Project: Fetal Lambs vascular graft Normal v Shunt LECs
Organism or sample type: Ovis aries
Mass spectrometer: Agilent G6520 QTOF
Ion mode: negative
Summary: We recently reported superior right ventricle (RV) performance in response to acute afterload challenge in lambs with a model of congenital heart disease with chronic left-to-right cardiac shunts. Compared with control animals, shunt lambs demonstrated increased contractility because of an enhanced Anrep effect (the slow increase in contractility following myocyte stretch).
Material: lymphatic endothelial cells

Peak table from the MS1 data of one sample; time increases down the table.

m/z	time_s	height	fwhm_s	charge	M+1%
460.905	1725	8.0e2	33	-	-
250.018	1725	8.0e2	23	-	-
476.842	1726	1.2e3	12	-	-
406.863	1726	1.1e3	27	-	-
254.903	1727	1.4e3	4	-	-
475.844	1727	1.3e3	25	-	-
256.895	1727	1.2e3	8	-	-
223.023	1727	9.6e2	28	-	-
473.247	1727	9.1e2	11	-	-
295.226	1727	8.4e2	58	-	-
321.208	1727	8.0e2	18	-	-
1036.071	1727	7.7e2	97	-	-
278.942	1728	1.2e3	23	-	-
156.948	1728	1.1e3	11	-	-
297.247	1728	8.2e2	8	-	-
417.247	1728	8.1e2	16	-	-
291.199	1729	1.3e3	111	-	-
288.910	1729	1.2e3	37	-	-
323.011	1729	7.8e2	24	-	-
196.982	1729	7.7e2	22	-	-
293.181	1731	1.2e3	10	-	-
1186.149	1731	8.2e2	82	-	-
249.151	1732	9.2e2	11	-	-
277.204	1732	8.7e2	12	-	-
285.095	1732	8.0e2	9	-	-
1008.028	1733	9.4e2	54	-	-
203.005	1733	8.9e2	13	-	-
997.013	1734	1.4e3	99	-	-
170.832	1734	1.3e3	164	-	-
182.966	1734	8.2e2	21	-	-
448.881	1734	8.1e2	16	-	-
267.147	1734	7.8e2	8	-	-
397.863	1735	1.5e3	42	-	-
305.220	1735	1.3e3	42	-	-
335.901	1735	8.9e2	60	-	-
402.974	1735	8.4e2	7	-	-
176.927	1735	8.2e2	16	-	-
247.050	1735	7.7e2	7	-	-
445.185	1736	1.1e3	13	-	-
984.993	1736	9.1e2	27	-	-
230.989	1736	8.1e2	22	-	-
396.216	1736	7.6e2	16	-	-
456.833	1737	1.3e3	40	-	-
155.948	1737	9.7e2	10	-	-
233.922	1738	8.5e2	8	-	-
233.042	1739	1.5e3	15	-	-
218.923	1739	1.2e3	46	-	-
855.979	1739	9.0e2	80	-	-
498.878	1740	8.0e2	17	-	-
274.880	1740	7.7e2	23	-	-
210.930	1741	9.1e2	17	-	-
1161.972	1741	8.8e2	70	-	-
402.977	1742	8.3e2	11	-	-
280.236	1743	1.1e3	33	-	-
297.154	1743	1.1e3	53	-	-
98.952	1743	7.8e2	59	-	-
404.983	1743	7.7e2	13	-	-
286.914	1744	1.5e3	15	-	-
414.843	1744	1.2e3	12	-	-
288.910	1744	8.5e2	22	-	-
256.898	1746	9.6e2	23	-	-
482.941	1746	9.3e2	44	-	-
135.970	1746	9.3e2	51	-	-
496.879	1746	8.5e2	12	-	-
220.925	1746	8.3e2	23	-	-
476.839	1748	9.2e2	22	-	-
444.958	1748	8.9e2	9	-	-
337.899	1749	1.1e3	36	-	-
122.967	1750	9.6e2	77	-	-
984.993	1750	9.3e2	36	-	-
285.098	1751	9.5e2	9	-	-
176.924	1751	8.7e2	14	-	-
181.003	1751	8.2e2	9	-	-
380.975	1751	7.9e2	15	-	-
177.043	1752	1.1e3	24	-	-
172.830	1752	9.9e2	76	-	-
264.037	1753	8.0e2	18	-	-
249.974	1754	1.0e3	39	-	-
370.869	1754	8.9e2	8	-	-
233.922	1754	8.9e2	24	-	-
171.101	1754	8.4e2	22	-	-
424.839	1754	8.2e2	14	-	-
484.944	1754	7.7e2	19	-	-
196.879	1755	1.4e3	21	-	-
494.949	1755	8.1e2	8	-	-
395.867	1756	1.1e3	31	-	-
319.229	1756	1.0e3	28	-	-
475.845	1757	1.0e3	21	-	-
434.882	1757	9.3e2	16	-	-
1008.027	1757	8.0e2	47	-	-
198.958	1757	7.8e2	11	-	-
216.924	1758	1.5e3	48	-	-
222.028	1759	1.1e3	40	-	-
440.851	1759	9.3e2	5	-	-
402.976	1759	8.7e2	13	-	-
370.875	1759	8.6e2	32	-	-
339.202	1760	8.9e2	18	-	-
136.871	1760	8.4e2	32	-	-
277.203	1760	8.1e2	9	-	-
194.936	1761	1.6e3	30	-	-
